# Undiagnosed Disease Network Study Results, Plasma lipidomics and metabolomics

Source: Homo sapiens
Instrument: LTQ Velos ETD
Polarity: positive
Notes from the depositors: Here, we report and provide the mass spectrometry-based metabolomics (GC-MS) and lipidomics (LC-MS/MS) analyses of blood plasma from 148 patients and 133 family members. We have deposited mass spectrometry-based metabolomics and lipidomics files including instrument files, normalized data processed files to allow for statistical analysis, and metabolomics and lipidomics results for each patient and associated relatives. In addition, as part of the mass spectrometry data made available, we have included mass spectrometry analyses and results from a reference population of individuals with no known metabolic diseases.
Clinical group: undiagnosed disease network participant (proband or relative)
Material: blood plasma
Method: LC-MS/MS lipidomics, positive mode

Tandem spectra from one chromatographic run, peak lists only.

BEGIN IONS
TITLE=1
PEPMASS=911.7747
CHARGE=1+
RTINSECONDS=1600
880.602 100
441.083 89
892.655 86
END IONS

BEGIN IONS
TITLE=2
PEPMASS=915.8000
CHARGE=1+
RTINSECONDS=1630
611.499 100
645.483 85
635.500 73
589.516 67
623.501 40
633.480 29
327.227 26
647.501 25
613.519 25
337.276 24
371.702 20
762.606 19
671.252 18
125.913 18
560.095 17
352.935 16
301.791 16
259.960 16
320.353 15
859.173 15
262.140 15
100.920 15
END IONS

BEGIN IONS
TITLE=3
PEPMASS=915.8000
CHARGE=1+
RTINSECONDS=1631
611.471 100
645.524 94
635.476 56
633.400 33
646.519 24
612.533 21
897.580 20
855.640 18
647.486 18
898.856 13
636.455 12
659.531 9
599.567 9
634.501 9
589.456 8
648.529 7
613.570 6
623.550 5
616.491 5
590.592 4
327.014 4
621.596 4
END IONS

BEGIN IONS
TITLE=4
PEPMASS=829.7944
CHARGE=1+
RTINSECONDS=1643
570.546 100
523.471 44
225.221 10
272.296 8
95.085 6
109.101 5
123.117 3
299.256 3
254.285 3
135.116 2
121.101 2
END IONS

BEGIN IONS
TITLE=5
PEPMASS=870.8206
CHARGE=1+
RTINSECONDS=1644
853.686 100
599.414 44
600.531 43
575.552 35
573.460 34
852.711 29
597.388 26
268.266 7
716.551 7
602.476 7
824.442 6
585.478 6
835.777 5
571.628 5
616.392 5
588.516 5
590.577 5
551.410 4
628.511 4
429.419 4
327.356 4
418.356 4
END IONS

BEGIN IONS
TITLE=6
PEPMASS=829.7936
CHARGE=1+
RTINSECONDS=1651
571.502 100
570.534 50
524.416 40
523.437 23
813.669 7
569.680 3
END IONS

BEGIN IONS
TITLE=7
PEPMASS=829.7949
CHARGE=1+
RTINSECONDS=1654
570.545 100
523.471 45
225.221 11
272.296 8
95.085 6
109.101 4
123.117 3
299.258 3
135.116 2
121.101 2
254.284 2
137.132 2
END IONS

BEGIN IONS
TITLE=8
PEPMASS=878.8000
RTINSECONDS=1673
578.565 100
579.515 98
605.533 58
604.562 50
577.552 30
861.751 21
603.600 14
860.927 3
END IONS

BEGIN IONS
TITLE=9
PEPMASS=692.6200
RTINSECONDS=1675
370.249 100
371.326 57
675.513 42
369.317 40
674.573 9
243.262 5
255.179 4
305.348 3
633.377 3
289.246 2
208.248 2
307.266 2
639.373 2
176.083 2
END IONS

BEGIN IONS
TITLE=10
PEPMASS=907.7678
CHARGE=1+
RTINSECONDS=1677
625.450 100
623.439 51
627.444 37
626.434 11
603.474 10
624.625 8
651.434 6
605.469 6
601.401 4
628.425 4
606.430 3
599.437 3
604.485 3
597.406 2
END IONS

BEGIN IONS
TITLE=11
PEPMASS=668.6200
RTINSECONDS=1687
370.308 100
371.342 65
369.330 45
651.608 8
END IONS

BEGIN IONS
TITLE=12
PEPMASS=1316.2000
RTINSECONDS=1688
1297.992 100
1299.012 84
1184.011 14
1294.040 10
949.255 8
1225.880 8
1266.380 7
1184.881 5
1297.108 4
1270.793 4
1149.862 3
1046.028 3
END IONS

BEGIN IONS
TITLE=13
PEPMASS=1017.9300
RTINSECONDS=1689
369.267 100
649.523 47
647.520 22
493.358 8
565.417 6
729.519 4
243.126 3
737.724 3
287.200 3
259.168 2
661.457 2
END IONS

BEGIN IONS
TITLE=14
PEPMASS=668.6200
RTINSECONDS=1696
370.381 100
371.338 65
369.340 36
651.828 3
END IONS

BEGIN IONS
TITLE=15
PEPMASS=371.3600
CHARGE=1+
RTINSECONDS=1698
244.155 100
245.157 75
258.254 68
162.084 62
136.018 61
234.159 60
289.275 59
204.109 54
161.031 53
259.268 51
135.010 50
260.193 48
148.024 46
288.259 46
190.115 45
147.023 43
274.252 41
261.269 40
216.133 39
205.107 38
176.029 37
191.158 37
END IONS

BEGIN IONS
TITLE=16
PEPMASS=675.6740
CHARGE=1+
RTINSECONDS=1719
306.286 100
369.357 63
305.263 56
307.344 31
370.329 6
658.628 4
244.260 3
371.378 2
363.396 2
END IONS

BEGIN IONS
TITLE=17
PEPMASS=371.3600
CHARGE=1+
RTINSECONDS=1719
244.158 100
260.211 62
216.128 55
274.219 51
258.167 51
243.129 49
259.172 48
288.232 45
162.092 39
161.042 39
204.142 39
147.056 37
230.147 37
245.134 36
190.081 36
135.011 34
215.105 34
234.167 34
148.057 33
149.073 33
175.136 31
136.004 28
END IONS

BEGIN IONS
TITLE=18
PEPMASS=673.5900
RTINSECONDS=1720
673.588 100
305.244 68
369.351 13
161.132 3
147.117 2
135.117 2
149.132 1
175.148 1
109.101 1
END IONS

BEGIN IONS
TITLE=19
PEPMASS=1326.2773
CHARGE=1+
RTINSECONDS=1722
1280.383 100
805.719 85
1284.646 72
674.747 65
1291.327 65
1252.470 64
673.715 55
1276.607 53
1296.566 52
1266.838 47
1308.048 42
1075.467 39
677.329 29
END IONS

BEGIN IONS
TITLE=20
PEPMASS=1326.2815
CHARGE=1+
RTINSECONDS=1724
1308.115 100
1309.683 69
1073.654 48
1297.655 44
1190.065 41
1278.747 39
1238.888 37
1070.800 32
1280.470 26
1193.733 26
1265.351 20
END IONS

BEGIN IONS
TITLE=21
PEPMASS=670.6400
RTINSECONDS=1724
303.229 100
369.349 16
500.407 8
254.869 7
270.079 7
526.190 7
639.096 7
321.153 7
311.756 7
164.129 7
105.061 7
338.877 6
94.103 6
281.243 6
623.971 6
153.869 6
148.910 6
103.121 6
END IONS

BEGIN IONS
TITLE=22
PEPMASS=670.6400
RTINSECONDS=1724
303.186 100
370.290 12
369.330 9
371.315 6
652.695 4
283.232 4
END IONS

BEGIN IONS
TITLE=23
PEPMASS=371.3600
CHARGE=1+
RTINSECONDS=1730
244.183 100
162.088 98
260.227 84
258.204 75
136.071 71
259.286 69
234.247 68
245.226 64
190.118 64
160.992 62
216.184 61
288.236 60
163.129 60
289.290 60
148.046 58
135.068 58
204.166 53
176.096 52
261.235 52
217.172 51
149.033 48
274.266 45
END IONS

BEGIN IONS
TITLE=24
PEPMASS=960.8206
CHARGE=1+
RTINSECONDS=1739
943.691 100
925.620 42
943.062 13
944.649 3
661.524 2
END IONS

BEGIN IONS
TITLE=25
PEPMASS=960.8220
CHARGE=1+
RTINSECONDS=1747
943.664 100
925.665 36
661.514 18
687.532 8
577.418 7
603.437 5
659.633 3
605.418 3
944.341 2
END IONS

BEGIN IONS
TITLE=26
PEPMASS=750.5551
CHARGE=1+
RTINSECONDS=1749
663.415 100
626.600 30
607.518 15
692.455 15
732.636 13
715.588 9
390.246 9
690.545 6
733.515 6
695.615 5
665.195 5
369.456 4
319.278 4
197.071 4
620.179 3
633.085 3
381.334 3
731.157 3
271.034 2
657.488 2
321.322 2
714.511 2
END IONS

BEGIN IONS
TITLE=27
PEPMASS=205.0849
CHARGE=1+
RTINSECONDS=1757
205.088 100
104.070 83
107.085 60
93.069 45
135.116 40
105.074 40
121.100 37
149.132 35
199.794 31
117.855 31
136.966 30
185.896 30
129.838 29
END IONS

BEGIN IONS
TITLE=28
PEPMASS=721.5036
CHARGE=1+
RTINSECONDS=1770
353.245 100
352.232 97
351.225 88
212.150 54
312.185 53
628.237 51
336.753 51
102.979 50
581.959 50
469.281 49
186.803 46
406.959 44
END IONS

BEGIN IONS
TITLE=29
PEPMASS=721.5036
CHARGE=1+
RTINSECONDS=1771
663.645 100
353.267 92
397.344 84
662.507 82
703.700 81
597.545 80
636.417 76
352.226 74
595.304 67
661.302 67
581.006 55
351.353 49
443.083 44
704.623 44
603.535 43
549.673 32
635.624 31
493.785 24
705.454 23
413.268 22
647.278 21
702.744 21
END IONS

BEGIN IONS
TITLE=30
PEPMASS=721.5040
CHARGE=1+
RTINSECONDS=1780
352.228 100
184.073 97
353.242 81
397.271 63
249.139 57
609.000 57
489.094 56
554.134 56
118.883 55
573.557 54
597.471 54
159.047 51
657.359 50
118.070 48
END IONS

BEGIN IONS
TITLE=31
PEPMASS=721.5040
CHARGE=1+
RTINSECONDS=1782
703.549 100
636.366 86
595.397 76
637.008 75
605.215 67
352.266 67
351.185 67
397.227 60
597.501 60
663.506 53
639.266 53
353.137 47
602.594 47
702.847 43
685.512 40
580.283 38
469.224 36
623.599 36
664.248 32
553.457 29
493.368 25
705.265 23
END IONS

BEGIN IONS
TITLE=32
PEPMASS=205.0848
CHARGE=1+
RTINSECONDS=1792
205.087 100
104.070 77
105.073 41
122.844 25
144.028 23
191.136 21
124.053 21
153.866 21
189.879 19
196.879 18
END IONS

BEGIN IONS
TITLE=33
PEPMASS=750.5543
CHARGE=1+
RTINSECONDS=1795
663.367 100
692.493 19
626.618 18
607.415 11
732.721 10
715.572 7
733.612 6
690.621 6
664.103 6
477.348 5
707.510 4
522.395 4
691.314 4
390.321 4
714.951 4
665.282 4
508.545 4
731.822 3
693.971 3
376.166 3
634.917 3
543.348 3
END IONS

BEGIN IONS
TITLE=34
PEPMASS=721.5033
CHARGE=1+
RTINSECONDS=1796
721.499 100
703.615 18
352.158 13
636.254 12
661.755 11
595.392 9
351.312 8
584.968 7
663.489 7
660.690 7
397.316 5
662.701 5
639.008 5
319.190 5
353.322 5
705.104 5
709.689 4
644.551 4
593.229 4
702.703 4
704.490 4
664.687 4
END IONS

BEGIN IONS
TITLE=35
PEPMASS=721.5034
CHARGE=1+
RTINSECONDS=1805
351.147 100
636.240 90
704.625 79
397.215 74
703.660 72
661.373 60
603.079 60
694.292 54
639.027 53
636.999 50
597.408 50
605.945 46
685.755 41
352.222 41
702.633 37
705.424 35
660.396 33
604.887 31
594.463 28
663.315 26
490.265 25
467.321 22
END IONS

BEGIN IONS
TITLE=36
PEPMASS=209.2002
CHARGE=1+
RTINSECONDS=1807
148.951 100
191.092 75
167.049 67
182.140 56
139.092 47
152.852 14
100.085 12
189.960 8
69.087 4
109.962 4
167.995 4
162.960 3
138.071 3
206.160 2
188.899 2
END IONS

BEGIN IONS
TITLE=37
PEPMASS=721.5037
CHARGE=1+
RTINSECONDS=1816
636.524 100
703.545 84
353.349 45
603.045 45
663.038 43
635.791 38
645.161 35
595.341 34
597.523 34
702.686 32
594.401 30
352.179 29
397.379 28
705.278 19
660.671 19
661.654 18
685.592 18
399.194 14
581.314 13
295.111 13
443.539 13
575.773 13
END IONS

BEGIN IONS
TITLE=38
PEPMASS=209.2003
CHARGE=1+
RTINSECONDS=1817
148.930 100
190.997 73
182.139 36
167.055 31
139.045 28
153.140 7
100.056 7
166.207 6
165.052 4
149.927 3
152.042 3
101.012 3
END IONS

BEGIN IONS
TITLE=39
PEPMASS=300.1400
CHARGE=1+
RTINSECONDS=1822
239.946 100
245.135 45
242.067 24
184.112 23
282.244 20
175.029 17
257.985 15
END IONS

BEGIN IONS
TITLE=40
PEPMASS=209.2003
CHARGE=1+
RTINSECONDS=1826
148.996 100
190.954 100
167.000 56
182.074 48
139.077 39
100.070 19
152.921 15
206.175 6
83.109 4
163.048 4
101.029 3
151.192 3
177.008 2
END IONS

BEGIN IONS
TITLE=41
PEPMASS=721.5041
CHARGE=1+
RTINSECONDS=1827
703.627 100
397.353 95
597.754 65
639.228 51
704.562 49
661.359 44
663.490 41
636.322 39
662.009 39
595.398 30
594.386 27
351.273 24
557.667 22
677.559 21
702.578 20
605.920 20
414.315 20
506.524 19
636.943 19
635.490 18
587.544 16
457.918 16
END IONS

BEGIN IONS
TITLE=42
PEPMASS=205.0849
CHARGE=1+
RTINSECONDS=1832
205.087 100
104.070 72
105.073 55
98.899 20
147.828 19
151.940 19
END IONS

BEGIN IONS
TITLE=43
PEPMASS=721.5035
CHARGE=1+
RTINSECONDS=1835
636.208 100
663.165 82
661.296 62
397.294 58
662.275 54
597.496 46
595.287 42
353.196 42
637.027 31
499.223 30
352.289 29
703.698 29
639.310 28
339.060 27
431.356 25
526.482 23
443.206 21
604.985 20
532.437 19
644.541 19
351.337 19
311.245 17
END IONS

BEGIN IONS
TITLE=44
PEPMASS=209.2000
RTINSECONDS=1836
149.035 100
190.986 69
182.092 47
166.931 45
139.031 38
100.087 13
152.133 11
153.166 9
192.105 5
138.029 2
149.894 2
END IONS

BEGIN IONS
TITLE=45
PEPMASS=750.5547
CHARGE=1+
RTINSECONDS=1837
663.325 100
692.450 21
626.609 16
607.512 12
690.788 12
732.995 10
665.215 9
652.736 7
731.967 7
719.097 6
733.662 6
634.648 6
668.665 5
666.018 5
630.360 5
704.739 5
364.135 3
632.141 3
726.495 3
453.283 3
497.386 3
689.666 3
END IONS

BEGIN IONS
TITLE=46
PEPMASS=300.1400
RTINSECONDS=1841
240.166 100
245.127 63
240.937 35
282.907 28
202.781 23
199.078 18
246.755 17
226.117 16
214.829 16
267.274 14
258.164 12
67.066 10
END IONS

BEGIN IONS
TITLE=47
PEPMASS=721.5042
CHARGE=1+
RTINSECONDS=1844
636.296 100
703.577 70
662.039 69
663.252 58
638.997 50
606.083 50
597.499 40
602.881 38
371.152 35
603.991 32
639.821 31
704.482 30
465.440 27
579.183 27
600.983 26
702.705 25
184.114 22
685.620 21
518.581 18
485.178 18
628.758 18
397.423 17
END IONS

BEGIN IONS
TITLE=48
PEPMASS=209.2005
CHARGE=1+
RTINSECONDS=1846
148.968 100
190.987 56
166.958 42
182.140 39
139.163 36
153.073 7
192.210 3
168.034 2
163.166 2
END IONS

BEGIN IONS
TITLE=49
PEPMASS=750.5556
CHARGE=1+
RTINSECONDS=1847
663.421 100
692.591 22
607.159 14
626.671 13
691.106 10
565.216 7
732.825 7
668.783 6
635.110 6
529.355 4
627.559 3
665.700 3
679.518 3
550.058 3
390.456 3
706.947 3
715.642 3
665.016 3
456.844 3
477.514 3
709.525 3
591.596 2
END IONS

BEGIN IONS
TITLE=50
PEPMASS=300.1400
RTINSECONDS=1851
229.253 100
194.169 92
283.216 73
282.334 65
240.229 54
239.106 39
243.090 34
255.298 30
109.065 29
END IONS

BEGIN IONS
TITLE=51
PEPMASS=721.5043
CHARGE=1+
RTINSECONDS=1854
703.191 100
636.150 81
397.340 62
597.468 45
704.480 36
598.667 27
661.255 26
705.298 26
662.095 21
663.151 21
687.677 18
551.650 16
711.973 16
605.287 13
639.098 13
619.665 12
575.492 12
637.121 12
161.000 11
639.834 11
604.019 11
594.239 11
END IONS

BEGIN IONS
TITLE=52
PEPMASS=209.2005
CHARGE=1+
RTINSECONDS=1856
148.957 100
191.045 61
167.072 44
182.194 38
139.099 34
153.195 14
166.151 7
83.043 4
167.926 2
END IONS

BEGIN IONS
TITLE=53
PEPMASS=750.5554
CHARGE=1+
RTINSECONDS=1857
663.407 100
750.546 65
692.390 17
607.517 13
732.441 13
626.586 11
733.453 8
690.560 8
689.559 6
664.050 5
615.261 5
705.357 5
590.664 4
633.252 4
722.549 4
627.726 4
723.608 4
669.126 3
494.317 3
693.231 3
715.517 3
634.243 3
END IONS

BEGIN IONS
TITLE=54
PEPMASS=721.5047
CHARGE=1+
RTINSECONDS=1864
663.215 100
636.475 71
703.499 69
397.177 57
661.481 55
639.062 44
603.307 40
580.268 39
533.259 34
595.311 32
597.495 29
576.782 28
594.379 27
438.382 25
605.797 23
305.237 22
415.774 22
448.205 20
702.433 19
659.925 17
618.073 16
469.183 16
END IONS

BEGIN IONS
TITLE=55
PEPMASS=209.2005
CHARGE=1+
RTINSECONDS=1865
148.957 100
166.918 57
191.193 55
139.150 39
153.124 12
192.142 8
83.062 5
167.929 5
151.966 5
150.822 5
189.226 4
136.091 3
124.982 2
94.021 2
END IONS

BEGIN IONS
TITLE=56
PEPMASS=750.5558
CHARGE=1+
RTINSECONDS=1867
663.410 100
626.545 24
732.566 23
692.383 22
607.365 14
665.005 9
390.441 7
635.037 5
714.815 5
386.307 4
408.061 4
690.330 3
636.339 3
659.976 3
413.255 3
666.000 3
493.674 3
668.691 3
693.238 3
615.174 3
625.575 2
691.349 2
END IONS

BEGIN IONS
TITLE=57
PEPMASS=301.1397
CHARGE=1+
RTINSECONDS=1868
241.294 100
245.097 79
255.144 52
240.295 34
129.068 30
257.769 23
254.160 15
178.993 13
199.886 12
226.911 9
83.058 7
END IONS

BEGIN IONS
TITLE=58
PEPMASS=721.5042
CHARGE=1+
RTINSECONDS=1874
636.362 100
704.520 93
703.745 84
597.440 76
397.290 76
663.437 75
595.358 73
639.756 48
489.933 48
594.401 47
531.433 41
605.041 36
661.203 34
443.299 34
662.733 32
661.847 31
580.691 27
246.135 27
374.196 25
547.108 25
675.605 24
536.274 24
END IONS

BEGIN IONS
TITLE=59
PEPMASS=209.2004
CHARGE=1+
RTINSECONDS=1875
148.974 100
191.057 78
167.014 51
182.190 40
139.102 23
190.088 7
152.052 4
165.162 4
192.024 3
153.197 2
END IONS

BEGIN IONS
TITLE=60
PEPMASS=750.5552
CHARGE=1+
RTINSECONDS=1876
663.421 100
607.477 26
692.447 18
733.543 11
664.673 11
690.307 10
626.453 8
645.145 7
634.415 7
465.207 6
665.737 6
378.403 6
584.773 5
586.983 5
652.462 5
627.167 4
668.063 4
481.076 3
556.985 3
327.045 3
247.280 3
222.077 3
END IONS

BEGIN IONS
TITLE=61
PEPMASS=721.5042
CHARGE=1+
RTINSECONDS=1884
703.869 100
636.269 70
397.259 67
606.095 51
578.334 48
661.239 48
663.283 43
703.111 38
442.523 34
595.314 31
549.224 28
639.335 26
579.199 25
637.421 25
602.818 24
597.427 24
458.102 22
604.807 19
701.084 17
617.779 17
297.279 15
443.219 15
END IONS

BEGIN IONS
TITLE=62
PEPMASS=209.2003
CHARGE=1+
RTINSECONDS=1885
148.946 100
190.995 71
167.093 47
139.127 39
100.096 9
152.068 4
192.098 4
168.068 3
136.097 2
END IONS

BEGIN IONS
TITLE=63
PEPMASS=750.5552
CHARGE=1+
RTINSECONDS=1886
663.399 100
692.350 22
607.405 21
665.707 16
732.559 14
626.606 9
664.824 8
669.076 8
741.618 7
634.659 7
733.495 7
668.042 4
690.202 4
562.462 4
714.648 3
526.527 3
633.745 3
644.081 3
423.029 3
715.471 3
335.314 3
650.553 3
END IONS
